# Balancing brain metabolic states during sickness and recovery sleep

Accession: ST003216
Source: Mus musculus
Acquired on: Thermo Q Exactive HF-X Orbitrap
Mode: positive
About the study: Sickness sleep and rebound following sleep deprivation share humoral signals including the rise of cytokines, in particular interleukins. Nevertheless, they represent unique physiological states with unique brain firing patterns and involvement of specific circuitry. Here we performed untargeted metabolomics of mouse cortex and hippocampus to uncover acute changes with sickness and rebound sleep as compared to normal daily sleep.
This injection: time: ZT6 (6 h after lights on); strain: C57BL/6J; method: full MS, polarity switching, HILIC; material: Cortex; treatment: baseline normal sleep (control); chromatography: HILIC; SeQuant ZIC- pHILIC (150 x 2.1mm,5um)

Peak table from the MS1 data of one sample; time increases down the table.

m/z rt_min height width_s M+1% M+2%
622.7263 16.23 3.8e5 9 - -
360.8134 16.23 3.2e5 9 - -
218.8658 16.23 3.1e5 9 - -
81.9878 16.23 3.0e5 16 - -
488.6884 16.23 2.7e5 7 - -
492.6918 16.23 2.7e5 7 - -
136.0618 16.25 1.8e6 33 - -
176.8560 16.25 2.7e5 11 - -
138.9194 16.27 4.2e6 12 - -
79.9896 16.27 4.1e6 14 - -
238.8755 16.27 7.5e5 11 - -
370.7534 16.29 1.7e6 12 - -
276.8313 16.29 9.7e5 11 - -
234.8397 16.29 6.7e5 10 - -
414.7432 16.29 6.4e5 12 - -
378.7854 16.29 4.4e5 12 - -
552.6551 16.29 3.4e5 10 - -
440.7857 16.29 3.2e5 10 - -
478.7417 16.29 2.8e5 11 - -
314.7870 16.30 4.3e6 12 2 33
232.8416 16.30 2.3e6 11 - -
338.8316 16.30 1.9e6 11 - -
452.6990 16.30 1.1e6 12 - -
376.7873 16.30 1.0e6 12 - -
638.6999 16.30 7.5e5 12 - -
438.7877 16.30 7.4e5 12 - -
372.7515 16.30 7.2e5 12 - -
180.8715 16.30 6.7e5 11 - -
140.9175 16.30 5.6e5 14 - -
340.8297 16.30 4.9e5 12 - -
232.0402 16.30 4.7e5 19 - -
576.6998 16.30 4.5e5 11 - -
538.7439 16.30 4.2e5 12 - -
676.6558 16.30 3.9e5 11 - -
416.7413 16.30 2.8e5 12 - -
592.6092 16.30 2.7e5 11 - -
243.9805 16.32 9.5e5 18 - -
476.7436 16.32 6.2e5 11 - -
454.6970 16.32 5.4e5 11 - -
198.9228 16.32 4.8e5 18 - -
508.6660 16.32 4.3e5 10 - -
640.6980 16.32 4.1e5 10 - -
514.6994 16.32 4.0e5 10 - -
590.6109 16.32 3.7e5 11 - -
510.6638 16.32 2.7e5 10 - -
422.7165 16.34 5.7e5 14 - -
504.6622 16.34 4.9e5 15 - -
690.6631 16.34 4.0e5 15 - -
590.7070 16.34 3.7e5 16 - -
466.7065 16.38 3.6e5 15 - -
368.7482 16.38 3.6e5 16 - -
628.6628 16.38 3.2e5 12 - -
560.6286 16.38 2.9e5 12 - -
366.7502 16.40 1.2e6 16 - -
390.7946 16.40 7.9e5 17 - -
490.7509 16.40 7.5e5 15 - -
330.7924 16.40 5.8e5 18 - -
642.6702 16.40 4.6e5 9 - -
277.0946 16.40 3.6e5 28 - -
428.7505 16.40 3.6e5 16 - -
492.7486 16.40 3.3e5 14 - -
328.7943 16.42 2.2e6 17 - -
290.8385 16.44 4.7e6 19 - -
292.8366 16.44 9.6e5 19 - -
544.7120 16.44 3.9e5 8 - -
176.9666 16.44 3.2e5 14 - -
392.7927 16.44 3.1e5 17 - -
136.0618 16.46 1.9e6 7 - -
504.7582 16.46 1.5e6 9 - -
542.7140 16.46 1.1e6 9 - -
718.6776 16.46 4.9e5 8 - -
506.7561 16.46 4.1e5 9 - -
756.6337 16.46 3.3e5 8 - -
794.5894 16.46 2.9e5 8 - -
135.1015 16.47 3.4e6 66 - -
466.8024 16.47 2.1e6 9 - -
680.7219 16.47 6.0e5 7 - -
526.7402 16.47 5.0e5 8 - -
274.8646 16.49 1.2e6 10 - -
642.7660 16.49 1.0e6 8 - -
488.7842 16.49 7.4e5 8 - -
468.8002 16.49 4.0e5 9 - -
702.7041 16.49 3.2e5 7 - -
194.0845 16.51 3.7e6 17 - -
428.8466 16.51 3.3e6 9 2 13
450.8284 16.51 1.3e6 8 - -
604.8103 16.51 1.2e6 9 - -
664.7483 16.51 5.2e5 7 - -
818.7298 16.51 4.0e5 7 - -
236.9089 16.53 2.4e6 12 - -
626.7922 16.53 7.3e5 8 - -
802.7571 16.53 3.2e5 8 - -
132.1019 16.55 2.3e6 7 - -
176.9664 16.55 4.9e5 11 - -
780.7742 16.55 4.0e5 9 - -
390.8905 16.57 3.0e6 24 - -
412.8724 16.57 1.9e6 17 - -
566.8543 16.57 1.2e6 25 - -
434.8547 16.57 3.6e5 12 - -
610.8183 16.57 2.7e5 18 - -
114.0662 16.59 3.2e6 10 5 -
588.8363 16.59 1.1e6 19 - -
764.8009 16.59 5.0e5 18 - -
220.9349 16.61 6.9e5 37 - -
742.8180 16.62 8.8e5 30 - -
212.0902 16.62 4.7e5 15 - -
590.7997 16.62 2.7e5 34 - -
124.0968 16.68 2.3e6 53 - -
152.1281 16.68 1.9e6 91 - -
176.9667 16.68 6.5e5 16 - -
212.0890 16.68 4.6e5 32 - -
748.8275 16.68 2.9e5 35 - -
193.9924 16.70 2.6e5 16 - -
176.9901 16.72 5.2e5 17 - -
572.8624 16.74 6.2e5 51 - -
132.1018 16.76 2.3e6 14 - -
396.8985 16.76 7.9e5 46 - -
374.9166 16.77 4.5e6 151 - -
152.1281 16.77 1.9e6 34 - -
158.9606 16.79 2.4e6 28 - -
550.8805 16.83 2.6e6 146 - -
136.0617 16.85 1.9e6 23 - -
176.9667 16.85 7.3e5 17 - -
176.9895 16.85 5.5e5 6 - -
119.0855 16.85 3.9e5 119 - -
352.9217 16.85 3.0e5 19 - -
726.8459 16.87 9.1e5 116 - -
902.8096 16.91 3.6e5 87 - -
176.9666 16.92 8.0e5 24 - -
97.0648 16.92 3.3e5 153 - -
136.0617 16.94 1.9e6 19 - -
225.1312 16.94 2.7e5 41 - -
122.0811 16.98 2.9e6 42 - -
212.0894 16.98 4.8e5 14 - -
193.9926 16.98 3.2e5 27 - -
104.0705 17.00 4.9e6 8 5 -
114.0662 17.00 3.2e6 23 - -
178.9753 17.02 1.2e6 153 - -
130.0498 17.06 2.9e6 23 - -
212.0891 17.08 4.3e5 21 - -
124.0968 17.09 2.7e6 25 5 -
217.9977 17.11 3.9e6 45 4 -
135.1015 17.11 3.5e6 14 - -
132.1018 17.11 2.4e6 9 - -
199.9871 17.11 1.1e6 150 - -
124.0869 17.11 9.6e5 21 - -
104.0705 17.13 4.8e6 9 - -
194.0844 17.13 4.8e6 37 - -
212.0706 17.13 3.8e5 65 - -
280.9934 17.15 7.8e5 158 - -
132.1019 17.19 2.4e6 19 - -
122.0811 17.21 2.7e6 10 - -
176.9900 17.23 6.0e5 34 - -
352.9475 17.23 3.4e5 55 - -
176.9757 17.28 7.5e5 156 - -
212.1008 17.28 4.5e5 128 - -
135.1015 17.30 3.4e6 18 - -
136.0618 17.30 1.9e6 8 - -
98.9841 17.30 1.3e6 20 - -
176.9668 17.34 7.9e5 19 - -
212.0897 17.34 4.4e5 27 - -
352.9217 17.34 3.9e5 25 - -
257.9774 17.36 4.6e5 156 - -
114.0662 17.39 3.1e6 23 - -
130.0499 17.39 2.9e6 20 - -
176.9615 17.39 3.9e5 6 - -
176.9793 17.39 3.7e5 12 - -
104.0705 17.41 4.8e6 12 - -
136.0618 17.41 1.9e6 8 - -
176.9783 17.43 3.6e5 5 - -
352.9449 17.43 2.8e5 27 - -
98.9841 17.45 1.3e6 20 - -
220.1820 17.45 3.9e5 307 - -
130.0498 17.47 2.7e6 8 - -
176.9670 17.47 7.5e5 21 - -
114.0662 17.49 2.9e6 7 - -
124.0968 17.49 2.6e6 27 - -
104.0705 17.51 4.8e6 6 - -
122.0811 17.51 2.9e6 26 - -
124.0869 17.51 8.7e5 38 - -
195.1227 17.51 3.0e5 36 - -
132.1018 17.53 2.4e6 15 - -
353.9380 17.53 1.1e6 146 - -
212.0891 17.53 5.8e5 16 - -
352.9224 17.53 3.6e5 32 - -
193.9928 17.53 3.4e5 42 - -
176.9675 17.54 7.4e5 5 - -
176.9665 17.54 7.3e5 21 - -
574.8259 17.56 3.4e5 128 - -
104.0705 17.62 5.0e6 12 - -
194.0017 17.62 3.4e5 33 - -
147.0763 17.62 2.9e5 11 - -
135.1015 17.64 3.2e6 14 - -
193.9925 17.64 2.9e5 20 - -
212.0893 17.68 4.1e5 21 - -
152.1281 17.69 2.0e6 45 - -
114.0662 17.71 3.6e6 7 - -
354.9389 17.71 1.1e6 146 - -
88.2322 17.71 4.6e5 148 - -
88.2331 17.71 3.4e5 146 - -
308.0907 17.73 6.8e5 152 - -
98.9841 17.75 1.3e6 24 - -
130.0498 17.79 2.9e6 18 - -
176.9899 17.79 5.9e5 38 - -
111.0804 17.79 4.4e5 367 - -
143.1066 17.81 1.8e6 293 - -
104.0705 17.83 4.9e6 14 - -
132.1018 17.83 2.5e6 15 - -
195.0011 17.83 4.4e5 153 - -
212.0897 17.83 3.9e5 12 - -
212.0987 17.84 1.0e6 8 - -
212.1023 17.84 4.7e5 8 - -
194.0026 17.84 2.8e5 47 - -
114.0662 17.86 3.1e6 28 - -
352.9240 17.88 2.7e5 9 - -
135.1015 17.92 3.1e6 12 - -
119.0855 17.92 4.2e5 99 - -
130.0498 17.94 2.6e6 8 - -
212.0901 17.98 5.1e5 15 - -
352.9241 17.98 3.9e5 6 - -
176.9668 18.00 7.3e5 25 - -
212.0890 18.00 5.0e5 17 - -
352.9228 18.00 3.8e5 50 - -
129.0909 18.01 1.0e6 289 10 -
194.0845 18.03 5.1e6 120 - -
135.1015 18.03 3.2e6 23 - -
158.9606 18.03 2.9e6 68 - -
122.0811 18.03 2.7e6 6 - -
132.1019 18.03 2.5e6 8 - -
136.0617 18.03 2.1e6 51 - -
124.0968 18.05 2.8e6 39 - -
904.7709 18.07 4.2e5 128 - -
196.0019 18.09 4.8e5 157 - -
104.0705 18.11 4.8e6 10 - -
728.8062 18.11 5.9e5 127 - -
415.9306 18.11 3.2e5 151 - -
212.1024 18.13 4.4e5 8 - -
98.9841 18.15 1.1e6 6 - -
195.0877 18.15 3.9e5 178 - -
104.0705 18.16 4.4e6 5 - -
152.1281 18.16 2.0e6 51 - -
158.9606 18.18 2.8e6 24 - -
132.1018 18.18 2.3e6 27 - -
369.9613 18.18 9.5e5 148 - -
529.9022 18.18 3.7e5 136 - -
104.0705 18.24 4.5e6 5 - -
176.9668 18.24 6.9e5 38 - -
212.0892 18.24 4.8e5 30 - -
129.1273 18.24 3.7e5 340 - -
704.8622 18.26 2.3e6 142 - -
552.8442 18.26 1.7e6 141 - -
536.8843 18.26 5.0e5 136 - -
392.9146 18.26 3.2e5 142 - -
193.9930 18.26 2.9e5 27 - -
176.9738 18.28 1.3e6 6 - -
98.9841 18.28 1.1e6 14 - -
129.0909 18.28 1.1e6 80 - -
176.9766 18.28 6.1e5 8 - -
104.0706 18.33 4.2e6 5 - -
135.1015 18.33 2.9e6 5 - -
124.0968 18.35 2.8e6 10 - -
136.0618 18.35 1.7e6 5 - -
212.1010 18.35 5.2e5 61 - -
352.9476 18.35 3.6e5 80 - -
194.0030 18.35 2.9e5 50 - -
176.9784 18.39 2.7e5 7 - -
135.1015 18.43 3.0e6 8 - -
118.0862 18.46 5.8e6 6 - -
136.0618 18.46 1.9e6 12 - -
880.8260 18.48 9.1e5 135 - -
530.9029 18.48 3.5e5 137 - -
86.0600 18.50 1.4e6 124 - -
176.9671 18.50 6.8e5 20 - -
352.9222 18.50 3.6e5 32 - -
193.9926 18.50 3.0e5 42 - -
726.8306 18.50 2.7e5 51 - -
104.0705 18.52 5.0e6 18 - -
114.0662 18.52 3.4e6 16 - -
135.1015 18.52 3.3e6 20 - -
124.0968 18.52 2.9e6 14 - -
122.0811 18.52 2.7e6 16 - -
115.0753 18.52 1.3e6 340 - -
127.0753 18.52 6.4e5 201 - -
113.0596 18.52 3.8e5 166 - -
160.1331 18.52 3.1e5 168 - -
171.1127 18.54 3.1e6 99 - -
411.9173 18.56 4.4e5 132 - -
158.9606 18.58 2.9e6 32 - -
132.1018 18.58 2.6e6 9 - -
212.0899 18.60 4.8e5 51 - -
98.9841 18.61 1.2e6 10 - -
176.9899 18.61 6.0e5 36 - -
212.1194 18.61 3.9e5 170 - -
130.0498 18.63 2.5e6 6 - -
124.0967 18.67 2.4e6 5 - -
217.1796 18.69 3.3e5 192 - -
143.1066 18.71 1.8e6 23 9 -
136.0215 18.71 1.7e6 24 - -
86.0600 18.71 1.3e6 171 - -
130.0499 18.73 2.8e6 16 - -
371.1007 18.73 3.6e5 130 - -
214.0990 18.75 4.8e5 165 - -
176.9913 18.75 3.5e5 14 - -
213.0947 18.77 3.5e5 167 - -
374.9046 18.78 4.4e5 149 - -
135.1015 18.80 3.0e6 68 - -
132.1019 18.80 1.9e6 7 - -
728.8225 18.80 6.3e5 65 - -
176.9524 18.80 6.1e5 39 - -
176.9665 18.82 7.7e5 19 - -
212.0891 18.82 5.4e5 46 - -
352.9230 18.82 3.8e5 45 - -
259.9662 18.84 7.2e5 110 - -
176.9534 18.84 3.1e5 24 - -
235.9662 18.88 1.6e6 95 - -
114.0662 18.90 3.0e6 16 - -
550.8680 18.92 9.2e5 143 - -
904.7844 18.92 3.0e5 52 - -
136.0618 18.93 2.1e6 68 - -
552.8566 18.93 1.5e6 95 - -
376.8927 18.93 1.3e6 85 - -
98.9841 18.95 1.1e6 17 - -
394.8909 18.97 8.9e5 151 - -
393.9194 18.99 4.9e5 89 - -
574.8387 18.99 2.6e5 93 - -
114.0662 19.01 3.1e6 5 - -
119.0395 19.01 4.2e5 43 - -
130.0498 19.03 2.8e6 7 - -
212.0895 19.07 5.6e5 24 - -
130.0499 19.09 2.6e6 107 - -
104.0705 19.10 4.8e6 30 - -
123.0402 19.10 5.0e5 120 - -
143.0396 19.10 4.6e5 68 - -
114.0662 19.12 3.2e6 34 - -
398.8746 19.12 2.8e5 25 - -
171.1127 19.14 2.9e6 68 - -
396.8986 19.14 5.3e5 19 - -
212.0902 19.14 3.7e5 16 - -
161.0960 19.16 6.4e5 22 - -
236.9378 19.16 4.4e5 99 - -
271.9747 19.16 3.2e5 28 - -
136.0215 19.18 1.4e6 374 - -
220.9350 19.18 7.9e5 19 - -
253.9643 19.18 3.6e5 55 - -
254.9482 19.20 7.2e5 75 - -
416.8728 19.20 3.9e5 20 - -
374.8941 19.20 2.9e5 19 - -
236.9088 19.22 2.7e5 21 - -
223.0635 19.26 1.2e6 17 - -
276.1956 19.27 4.9e6 17 15 -
488.3941 19.27 4.2e6 10 27 4
327.2526 19.27 4.1e6 11 19 -
228.1957 19.27 9.4e5 17 13 -
234.1851 19.27 6.5e5 17 13 -
276.9302 19.27 6.2e5 21 - -
224.2008 19.27 5.7e5 15 15 -
419.3150 19.27 3.9e5 22 31 -
220.1331 19.27 3.3e5 16 - -
201.1484 19.27 3.2e5 17 - -
275.1750 19.27 2.8e5 16 - -
447.3463 19.27 2.7e5 11 29 -
355.2839 19.29 4.3e6 11 21 2
663.4530 19.29 1.4e6 10 52 13
680.4796 19.29 4.0e5 10 49 -
132.1019 19.31 2.7e6 42 - -
228.2321 19.35 3.9e5 16 - -
282.2788 19.35 2.7e5 14 - -
544.4567 19.37 4.2e6 13 32 -
647.4580 19.37 1.7e6 10 45 8
383.3150 19.37 1.3e6 10 23 -
247.1803 19.37 1.2e6 14 13 -
572.4878 19.37 1.1e6 13 36 -
233.1899 19.37 9.0e5 15 23 -
250.1799 19.37 5.3e5 14 - -
249.1959 19.37 3.9e5 13 - -
200.2008 19.37 3.2e5 13 - -
310.3100 19.37 2.9e5 14 - -
172.1695 19.37 2.8e5 17 - -
122.0964 19.39 4.8e5 16 - -
219.0472 19.39 3.3e5 11 - -
250.9875 19.41 8.6e5 13 - -
146.9803 19.41 8.6e5 26 - -
128.1069 19.45 5.3e6 11 - -
144.9821 19.47 2.0e6 26 3 -
239.1388 19.48 3.2e6 228 - -
195.1127 19.48 4.5e5 11 - -
194.0845 19.62 2.2e6 11 - -
284.2944 19.71 3.8e5 5 - -
178.9861 19.77 2.8e5 107 - -
124.0869 19.79 3.1e6 30 - -
202.1800 19.79 4.7e5 53 17 -
902.8161 19.87 1.4e6 35 64 22
876.8005 19.94 3.7e5 35 - -
149.0233 20.04 5.8e6 28 - -
124.0870 20.04 4.2e6 15 - -
128.1069 20.16 5.2e6 32 - -
85.0760 20.23 1.5e6 5 - -
110.0712 20.23 2.8e5 7 - -
112.0869 20.23 2.7e5 5 - -
114.0662 20.27 2.6e6 64 - -
